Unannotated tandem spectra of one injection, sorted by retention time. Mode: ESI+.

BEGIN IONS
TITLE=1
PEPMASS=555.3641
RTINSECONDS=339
409.2948 100
211.1342 81
357.1877 60
553.3339 59
410.3045 37
383.2108 34
385.2170 33
407.2804 27
239.1603 19
237.1536 18
453.4503 17
240.1710 15
238.1502 12
212.1311 12
169.0490 11
369.1483 11
408.2914 11
412.2491 9
358.2153 9
184.1430 8
384.2404 8
190.0805 8
END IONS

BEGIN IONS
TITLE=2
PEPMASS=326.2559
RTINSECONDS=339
184.0735 100
159.0668 80
185.0835 35
172.0717 31
168.0833 24
146.0266 20
186.0916 18
296.1461 16
158.0571 16
190.0300 16
167.0360 13
209.0936 13
281.1273 13
226.1665 12
308.2902 12
242.1705 11
324.1853 11
205.0396 11
210.0902 11
191.0396 10
170.0730 10
222.0349 10
END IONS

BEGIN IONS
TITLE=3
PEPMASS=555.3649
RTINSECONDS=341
409.2932 100
357.1915 61
211.1307 51
239.1605 49
385.2194 39
410.2979 29
169.0467 16
187.0693 14
407.2779 10
358.2137 9
124.9923 8
259.1623 8
359.1980 8
245.1052 7
383.2036 7
237.1477 7
426.3279 7
343.1452 6
145.0192 6
339.1072 6
513.2448 6
161.1329 6
END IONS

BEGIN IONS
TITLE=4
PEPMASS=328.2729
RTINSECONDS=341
326.2516 100
184.0755 41
159.0690 26
172.0778 21
173.0802 11
185.0836 11
198.0963 10
160.0747 7
186.0943 7
205.0849 6
168.0815 6
263.1073 5
213.0847 4
295.1046 4
245.1052 4
END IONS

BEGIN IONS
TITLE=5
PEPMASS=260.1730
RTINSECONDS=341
260.1691 100
175.0608 39
147.0681 18
173.0869 7
258.1461 7
187.0605 7
176.0639 6
188.0723 6
146.0639 6
159.0682 6
162.0566 6
172.9527 5
186.0589 4
200.0771 4
END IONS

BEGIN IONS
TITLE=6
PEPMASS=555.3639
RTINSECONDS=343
409.2933 100
357.1908 75
385.2170 52
211.1277 50
239.1631 28
410.3001 15
169.0478 14
358.1931 14
187.0603 11
411.3006 9
551.6553 9
269.2005 8
328.2553 8
413.2160 8
245.0151 8
414.2143 8
386.2207 7
247.0547 7
222.1008 7
191.0038 6
367.1416 6
539.6547 6
END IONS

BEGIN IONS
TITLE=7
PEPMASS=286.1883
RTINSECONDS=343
186.0554 100
175.0664 52
174.0576 19
188.0751 18
284.3311 17
176.0756 16
201.0789 15
200.0769 14
159.0680 11
189.0795 11
187.0515 10
204.1000 10
270.1949 8
203.1450 7
216.1004 7
284.2129 7
END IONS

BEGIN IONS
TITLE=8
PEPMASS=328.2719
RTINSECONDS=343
159.0665 100
326.2531 85
172.0749 38
326.3792 33
160.0734 31
249.0990 27
186.0919 25
184.0782 24
175.0629 19
185.0813 19
168.0752 19
203.0632 19
202.1106 18
246.1038 18
153.0486 17
189.0444 17
216.1378 16
173.0440 15
110.9717 13
200.0949 13
231.0909 13
317.1716 13
END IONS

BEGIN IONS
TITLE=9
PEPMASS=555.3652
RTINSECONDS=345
409.2952 100
211.1324 92
357.1900 64
385.2132 40
410.2960 28
239.1606 23
358.1923 22
169.0519 11
472.3742 10
386.2292 10
221.0385 9
136.1180 9
462.2879 9
270.1848 7
255.1351 7
383.1662 7
307.1159 6
189.0535 6
263.0452 6
482.2895 6
411.2965 5
187.0518 5
END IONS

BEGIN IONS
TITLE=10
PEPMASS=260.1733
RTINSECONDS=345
175.0678 100
146.0631 36
189.0710 31
176.0682 26
188.0994 26
244.1880 23
258.1809 21
148.0753 20
END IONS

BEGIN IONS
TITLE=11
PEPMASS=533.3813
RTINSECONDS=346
181.1578 100
153.1298 86
163.1512 72
199.1715 44
171.1386 44
135.1151 27
107.0847 20
154.1347 17
81.0715 15
97.0681 12
121.1012 12
111.0809 11
136.1180 10
172.1453 9
95.0815 8
365.8852 7
511.3405 7
99.0817 7
86.0347 7
85.0679 6
373.2865 6
125.0921 6
END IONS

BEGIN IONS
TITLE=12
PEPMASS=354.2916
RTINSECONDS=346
352.2600 100
172.0696 92
159.0628 57
184.0784 31
228.1357 31
214.1281 28
198.1075 25
351.2691 24
191.1098 22
273.9593 22
END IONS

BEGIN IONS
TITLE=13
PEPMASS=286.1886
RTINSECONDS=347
175.0643 100
186.0574 96
188.0746 20
202.0863 20
146.0595 19
176.0739 12
147.0738 12
192.0631 11
159.1047 10
184.0913 9
131.0720 7
268.0419 6
132.0810 6
187.0551 6
123.1183 6
216.1199 6
201.0796 5
268.1671 5
END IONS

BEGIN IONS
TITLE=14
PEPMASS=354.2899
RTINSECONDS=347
172.0756 100
352.2693 68
159.0660 51
311.2972 42
185.0901 35
212.1001 34
200.1137 32
220.1680 29
324.3188 28
256.1752 26
186.0945 25
298.2011 22
184.0784 19
END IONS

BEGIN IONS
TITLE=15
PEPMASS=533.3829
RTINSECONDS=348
153.1279 100
163.1480 75
181.1613 63
171.1393 48
135.1181 43
199.1716 39
107.0870 21
182.1690 13
154.1328 10
164.1506 9
111.0796 7
115.0787 7
136.1183 6
172.1431 5
81.0716 5
123.1183 4
108.0864 4
END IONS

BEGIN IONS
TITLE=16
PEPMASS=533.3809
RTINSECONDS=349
153.1284 100
181.1602 81
163.1501 52
171.1389 46
199.1735 38
135.1183 25
154.1326 19
164.1511 13
200.1767 12
182.1644 9
111.0879 6
97.0694 6
95.0878 5
107.0880 5
83.0866 5
121.1068 4
END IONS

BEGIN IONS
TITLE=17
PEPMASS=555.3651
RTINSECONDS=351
409.2929 100
357.1901 89
385.2206 34
211.1322 31
239.1591 23
410.2869 23
358.1976 18
212.1391 12
201.0065 9
299.1584 9
161.1245 8
180.0655 8
112.9884 7
251.1592 7
183.1750 6
187.0515 6
295.1698 6
280.2188 6
169.0556 6
158.9956 6
182.1499 6
270.1740 6
END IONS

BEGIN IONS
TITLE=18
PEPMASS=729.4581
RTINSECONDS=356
315.1079 100
437.3238 63
583.3801 42
239.1629 37
531.2808 36
187.0602 14
316.1167 12
385.2290 11
313.2672 11
497.2834 10
537.9531 10
603.9811 10
135.1157 9
438.3192 9
333.1024 8
311.2577 8
400.1946 8
257.0625 7
503.0997 7
584.3934 6
308.0991 6
503.2527 6
END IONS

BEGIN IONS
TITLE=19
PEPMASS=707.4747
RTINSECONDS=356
199.1701 100
181.1594 85
163.1494 72
153.1283 40
227.2018 25
182.1611 19
239.0931 18
293.1277 16
353.2664 16
135.1157 15
201.0764 14
171.1370 13
111.0455 13
377.2634 13
200.1732 12
209.1993 11
143.1063 10
97.1017 10
139.1225 10
164.1517 9
275.1163 9
109.1062 9
END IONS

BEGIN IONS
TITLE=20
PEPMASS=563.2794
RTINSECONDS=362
504.2498 100
490.2355 91
299.3560 45
322.1508 45
561.3974 40
179.1595 37
180.1505 37
288.1911 36
489.2241 34
503.2500 33
136.1174 31
445.2544 30
111.1258 28
208.0798 28
372.1404 28
418.0619 28
459.2620 28
505.2451 28
431.1985 25
END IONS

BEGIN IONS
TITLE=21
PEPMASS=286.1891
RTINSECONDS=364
186.0551 100
175.0642 99
188.0722 54
202.0896 30
174.0503 28
159.0681 28
189.0852 22
147.0680 21
146.0699 17
201.0846 16
177.0759 14
160.0423 14
203.0905 12
184.1253 11
155.0819 10
187.0597 10
148.0668 10
200.0769 10
162.0564 9
198.0894 9
END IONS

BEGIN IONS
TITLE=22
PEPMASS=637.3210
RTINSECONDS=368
581.2402 100
337.0240 78
393.0859 57
525.1791 43
583.2518 15
239.0444 14
582.2458 14
469.1196 10
198.8802 9
338.0289 9
148.1216 9
526.1863 8
295.1110 7
314.1942 7
91.0544 7
257.0635 7
520.7242 7
635.4302 7
470.1060 7
211.0523 6
253.1338 6
342.2374 6
END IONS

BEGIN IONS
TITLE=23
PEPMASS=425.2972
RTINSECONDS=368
289.0160 100
408.7980 46
325.7437 44
274.9842 41
376.9786 38
291.0152 37
423.0842 35
END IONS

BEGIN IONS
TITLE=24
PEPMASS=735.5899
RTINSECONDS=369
379.2856 100
380.2861 31
166.0901 14
374.1128 12
353.3036 9
378.2741 9
442.1209 9
417.2179 8
383.3542 8
402.3157 8
383.2044 7
381.2996 7
592.5401 7
525.2868 7
382.2993 6
184.0690 5
END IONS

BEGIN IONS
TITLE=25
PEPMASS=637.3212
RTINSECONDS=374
581.2436 100
393.0861 83
337.0234 62
525.1829 43
582.2455 29
239.0506 11
394.0916 11
147.1182 11
526.1852 9
469.1187 9
163.0165 8
338.0231 6
227.0510 5
189.1670 5
148.1209 4
583.2601 4
END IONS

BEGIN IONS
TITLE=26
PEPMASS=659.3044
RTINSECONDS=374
582.2389 100
637.3088 82
257.1544 74
337.0204 56
241.0501 49
391.1518 48
449.1428 41
335.1274 39
581.2344 39
628.9209 31
END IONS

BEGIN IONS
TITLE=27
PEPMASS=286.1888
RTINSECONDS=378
186.0547 100
175.0637 79
146.0624 34
214.0817 27
189.0747 18
188.0743 18
200.0659 15
174.0528 14
284.3105 14
105.0570 14
147.0665 14
190.0717 11
202.0930 11
156.0760 11
270.1957 11
184.0822 10
187.0646 10
177.0509 9
160.0346 8
176.0698 8
273.2111 8
117.0628 8
END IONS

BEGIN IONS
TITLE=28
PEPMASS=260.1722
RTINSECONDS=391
175.0634 100
176.0682 23
188.0712 18
258.1549 17
189.0735 15
118.0645 13
156.0835 12
130.0664 12
148.0669 11
187.0602 10
147.0728 9
186.0556 9
200.1001 8
159.0694 8
162.0563 8
242.1003 7
END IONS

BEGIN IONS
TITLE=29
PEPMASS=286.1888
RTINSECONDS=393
175.0624 100
186.0551 94
188.0737 37
174.0538 24
176.0697 23
214.1182 17
284.2967 17
146.0646 16
159.0722 16
184.0763 11
147.0755 11
156.1392 11
202.0862 10
160.0663 8
118.0714 8
177.0417 8
201.0732 7
200.0699 7
172.0816 7
236.0686 7
189.0726 7
144.0915 6
END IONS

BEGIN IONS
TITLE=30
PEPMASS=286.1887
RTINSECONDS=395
175.0632 100
186.0558 91
147.0680 30
202.0927 27
284.3018 21
159.0741 15
146.0587 15
189.0797 13
188.0757 12
203.0906 10
201.0754 10
214.0813 9
174.0580 9
187.1476 9
230.1134 8
176.0632 8
117.0626 7
172.0736 7
215.0337 6
228.0585 6
200.0680 5
135.0863 5
END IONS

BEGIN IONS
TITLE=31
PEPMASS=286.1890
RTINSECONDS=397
186.0557 100
175.0643 68
174.0543 26
187.0614 26
176.0677 25
188.0682 17
183.0714 14
129.0578 12
146.0569 12
147.0755 10
201.0786 10
214.0809 10
226.0890 10
244.1276 10
283.9225 10
189.0757 10
200.1037 10
284.2977 10
121.0963 10
132.1316 9
241.1490 8
241.2678 8
END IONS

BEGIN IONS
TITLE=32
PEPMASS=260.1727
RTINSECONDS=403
175.0654 100
147.0679 38
146.0594 37
186.0557 21
258.1511 18
176.0636 15
229.1087 10
185.8157 9
END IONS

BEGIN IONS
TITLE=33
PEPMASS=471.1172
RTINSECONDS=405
172.1170 100
368.3528 64
311.2934 52
369.3551 22
468.4401 21
328.3204 20
286.0421 15
312.2911 14
102.0942 14
116.0539 13
469.4370 11
173.1198 9
395.1604 8
410.3438 8
184.1682 7
184.8955 7
370.3539 7
393.1483 6
288.0351 6
287.0456 5
172.2194 4
END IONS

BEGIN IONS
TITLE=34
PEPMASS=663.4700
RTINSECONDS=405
551.3282 100
439.2045 93
495.2629 78
607.3822 35
383.1432 25
327.0812 25
440.2053 21
166.1008 16
497.2683 15
480.5676 14
253.3049 14
552.3229 13
608.3962 13
210.1170 11
523.5323 11
525.3131 11
90.9748 10
366.3718 9
660.4814 9
310.2954 8
372.0670 8
286.1823 8
END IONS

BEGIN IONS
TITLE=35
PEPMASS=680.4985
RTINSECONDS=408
495.2636 100
551.3313 71
607.3943 54
439.2060 47
663.4580 31
608.3837 28
552.3202 23
440.2121 16
609.3945 14
219.1754 14
496.2632 14
664.4749 14
383.1522 13
150.0590 13
363.1710 13
497.2838 11
119.0849 11
147.1144 9
269.0229 9
643.4390 8
491.8406 8
554.3237 8
END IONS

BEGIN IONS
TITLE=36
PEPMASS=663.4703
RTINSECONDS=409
495.2671 100
551.3333 69
439.2065 68
383.1434 41
496.2716 35
440.2113 32
552.3333 29
607.3963 19
384.1489 6
497.2826 6
274.1819 6
553.3443 6
105.0572 5
346.1877 5
471.2682 5
191.0312 5
328.0910 5
425.1457 5
441.1972 5
109.1068 4
327.0791 4
419.2390 4
END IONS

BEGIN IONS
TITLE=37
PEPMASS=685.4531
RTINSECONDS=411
608.4095 100
524.2505 78
168.0181 60
665.4705 42
END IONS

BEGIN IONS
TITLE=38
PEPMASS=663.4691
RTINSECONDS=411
495.2683 100
551.3275 70
439.2020 68
383.1409 36
607.3926 28
496.2723 27
440.2023 16
552.3333 14
327.0776 12
441.1993 8
609.4075 7
608.3894 7
307.1056 6
559.4550 6
309.1195 6
498.2711 5
553.3406 5
625.6674 5
329.0888 5
102.0992 5
251.0492 5
161.1334 4
END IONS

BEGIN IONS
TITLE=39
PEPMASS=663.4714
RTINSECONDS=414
495.2662 100
551.3295 69
439.2061 51
383.1420 34
607.3939 31
496.2704 30
440.2035 25
552.3331 25
327.0750 8
384.1430 7
497.2730 6
608.3901 6
363.1725 5
609.4059 5
385.1384 4
END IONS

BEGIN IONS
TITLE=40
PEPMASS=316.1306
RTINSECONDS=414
260.0638 100
262.0597 26
196.0852 15
163.1050 15
296.3432 12
167.0720 11
231.0525 10
105.0699 10
156.0122 10
214.0442 10
175.0656 10
182.0556 9
126.0134 8
128.0103 8
244.0486 8
197.0900 8
233.0624 8
114.0207 8
261.0782 8
288.0842 8
146.1112 8
302.1208 7
END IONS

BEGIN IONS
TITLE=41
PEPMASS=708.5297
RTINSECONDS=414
607.3927 100
551.3300 72
495.2645 72
439.2104 42
663.4571 37
496.2699 24
608.3915 19
376.3215 18
552.3315 15
664.4548 15
384.1571 9
440.1976 8
665.4490 8
308.1220 7
383.1515 7
531.1309 6
150.1607 5
705.5504 5
386.1415 5
303.0300 4
300.2624 4
645.2356 4
END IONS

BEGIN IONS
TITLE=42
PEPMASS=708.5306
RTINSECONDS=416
495.2698 100
607.3951 84
551.3340 65
439.2083 48
663.4623 46
608.3965 30
383.1511 28
496.2712 23
552.3322 23
440.2048 16
664.4548 15
665.4682 10
384.1398 8
197.0770 7
376.3220 6
532.3652 5
102.0924 5
363.1621 5
251.0484 4
441.3263 4
444.3608 4
667.2287 4
END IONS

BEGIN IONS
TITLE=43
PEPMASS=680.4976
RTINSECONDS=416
495.2704 100
551.3285 78
607.3963 54
439.2076 45
663.4562 23
383.1452 20
608.3935 20
496.2713 19
552.3324 17
664.4649 8
440.1993 8
307.1112 7
240.9219 6
497.2772 6
425.9987 4
363.1711 4
611.9658 4
END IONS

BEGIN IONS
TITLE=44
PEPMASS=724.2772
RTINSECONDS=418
685.4376 100
686.4418 30
683.2347 20
685.2303 13
684.2354 7
667.2032 4
495.2651 4
END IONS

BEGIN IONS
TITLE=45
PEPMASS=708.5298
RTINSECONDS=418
495.2659 100
607.3965 97
439.1982 37
551.3240 33
608.3900 29
383.1404 24
496.2689 23
663.4525 23
664.4554 20
552.3279 18
440.2005 14
578.2111 9
363.1706 8
231.0616 8
643.4059 7
376.3090 6
214.2116 6
665.4507 6
663.6597 5
706.0060 5
497.2715 5
705.4473 5
END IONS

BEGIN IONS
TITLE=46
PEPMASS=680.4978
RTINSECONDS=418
495.2670 100
551.3273 66
439.2027 45
607.3953 40
496.2737 35
552.3268 31
643.2881 29
663.4513 27
608.3989 26
383.1464 21
440.2094 13
453.1367 10
307.1016 10
313.7750 8
271.2120 6
509.1765 5
327.0703 5
481.9245 5
665.4507 5
609.3823 4
645.6552 4
197.1394 4
END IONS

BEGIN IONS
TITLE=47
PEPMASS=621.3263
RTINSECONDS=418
223.0522 100
453.1247 81
509.1827 78
271.2067 35
279.1159 34
565.2526 31
241.0699 27
215.1425 26
214.1650 20
510.1790 19
335.1787 18
280.1098 17
216.1377 15
175.0167 14
213.1680 13
397.0431 13
141.0701 12
205.0389 12
454.1258 12
307.1152 11
253.0922 11
147.1142 10
END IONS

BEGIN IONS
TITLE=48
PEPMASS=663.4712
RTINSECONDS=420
495.2647 100
439.2016 79
551.3273 77
383.1409 39
496.2663 33
607.3964 26
552.3316 21
327.0773 17
440.2064 13
608.3892 7
609.3956 5
328.0828 5
497.2708 5
307.1099 4
END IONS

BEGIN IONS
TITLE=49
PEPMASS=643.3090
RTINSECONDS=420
298.1443 100
335.1618 71
509.1643 64
227.1634 62
224.0614 60
462.2861 60
END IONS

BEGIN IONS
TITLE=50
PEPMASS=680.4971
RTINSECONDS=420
495.2666 100
607.3875 63
551.3304 43
439.2038 36
663.4446 29
496.2675 28
552.3376 27
608.3871 24
643.2862 23
383.1369 19
664.4523 18
509.1907 10
439.3555 10
565.2404 9
99.1130 9
440.2007 9
626.0618 9
441.1977 8
279.1096 8
335.1735 7
307.1097 7
621.3088 7
END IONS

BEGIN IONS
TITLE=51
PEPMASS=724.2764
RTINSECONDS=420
685.4365 100
686.4384 32
683.2305 12
495.2676 5
607.3838 5
685.2336 5
551.3223 5
END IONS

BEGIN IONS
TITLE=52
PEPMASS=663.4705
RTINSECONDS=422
495.2652 100
551.3289 87
439.2037 55
496.2688 30
607.3935 27
552.3361 27
383.1435 26
327.0772 15
440.2085 11
608.3910 9
307.1113 8
553.3298 6
384.1443 5
END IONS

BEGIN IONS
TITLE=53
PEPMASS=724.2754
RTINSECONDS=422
685.4384 100
686.4420 29
683.2334 18
685.2295 8
551.3292 7
607.3912 7
495.2604 7
END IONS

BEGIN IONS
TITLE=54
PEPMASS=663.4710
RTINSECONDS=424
495.2675 100
551.3309 61
439.2057 48
383.1434 29
607.3904 21
496.2694 19
552.3300 17
327.0785 13
440.2109 11
608.3986 9
384.1469 6
307.1118 5
553.3416 5
END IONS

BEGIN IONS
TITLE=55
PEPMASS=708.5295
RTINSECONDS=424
551.3292 100
607.3980 98
439.2021 96
495.2628 94
663.4505 67
608.3855 53
552.3225 44
496.2761 42
383.1323 33
664.4647 27
609.4025 20
384.1448 17
363.1741 15
648.3472 14
702.2012 12
440.2231 11
553.3307 11
665.4616 9
489.2711 9
307.1043 9
564.5148 9
549.4420 8
END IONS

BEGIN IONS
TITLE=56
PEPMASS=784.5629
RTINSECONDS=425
122.0961 100
123.0994 18
495.2632 14
124.0807 11
607.3698 9
477.4159 8
439.2116 8
551.3195 7
355.1140 6
383.1408 6
552.3444 6
505.2755 5
118.0989 5
END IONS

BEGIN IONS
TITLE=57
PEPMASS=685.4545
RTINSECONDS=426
552.3355 100
608.3937 64
441.2075 61
553.3412 59
354.9089 57
481.8818 56
642.2413 56
440.1967 54
495.2678 54
564.4982 50
472.1509 49
609.3948 47
496.2560 46
439.2048 40
384.1511 36
609.0975 34
END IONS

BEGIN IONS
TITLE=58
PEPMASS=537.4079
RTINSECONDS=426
535.4122 100
526.7164 92
370.2127 90
369.2031 87
END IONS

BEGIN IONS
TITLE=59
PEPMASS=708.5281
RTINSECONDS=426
495.2627 100
551.3258 85
607.3873 50
663.4537 40
439.1976 33
496.2650 26
608.3881 19
552.3323 16
440.2009 15
664.4656 11
307.1036 9
383.1347 9
331.2293 9
536.7256 8
484.9089 7
441.1941 7
112.1226 7
624.5955 7
497.2630 6
327.0732 6
376.3084 5
384.1412 5
END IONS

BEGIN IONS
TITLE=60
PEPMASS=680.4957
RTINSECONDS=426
551.3297 100
495.2608 97
607.3911 70
439.1995 59
552.3307 48
338.3434 27
663.4557 25
383.1370 24
384.1440 22
608.4013 18
496.2693 16
327.0846 12
428.3951 10
440.2058 10
553.3257 9
664.4481 9
339.3478 8
441.2252 8
554.3221 8
590.5059 8
340.3458 8
419.3926 8
END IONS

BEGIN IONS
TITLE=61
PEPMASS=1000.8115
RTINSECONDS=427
551.3286 100
663.4537 94
607.3919 86
495.2635 74
608.3970 44
664.4613 42
496.2657 33
439.2007 22
552.3293 20
665.4601 14
609.3963 10
553.3431 5
END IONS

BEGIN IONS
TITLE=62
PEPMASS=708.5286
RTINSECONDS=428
495.2646 100
551.3275 83
607.3862 74
439.2026 43
496.2690 36
552.3218 36
663.4523 32
608.3906 26
553.3160 19
440.2018 19
383.1391 17
441.2138 12
664.4534 10
665.4461 9
494.2319 7
645.0400 7
376.3214 7
579.8217 6
606.3801 6
609.4069 6
363.0248 5
498.3032 5
END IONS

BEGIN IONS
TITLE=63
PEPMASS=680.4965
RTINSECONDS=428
495.2620 100
607.3875 53
439.2051 53
551.3293 52
663.4547 26
552.3373 21
383.1477 15
608.3903 14
440.2052 13
496.2619 12
327.0754 8
664.4604 8
549.9197 6
553.3472 6
441.2161 6
497.2703 5
493.4953 5
147.1142 5
363.1582 5
328.0704 4
492.9574 4
END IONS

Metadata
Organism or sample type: Pseudomonas aeruginosa
MS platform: microTOF LC
Extract: ethyl acetate/methanol
Strain: PA14
Genotype: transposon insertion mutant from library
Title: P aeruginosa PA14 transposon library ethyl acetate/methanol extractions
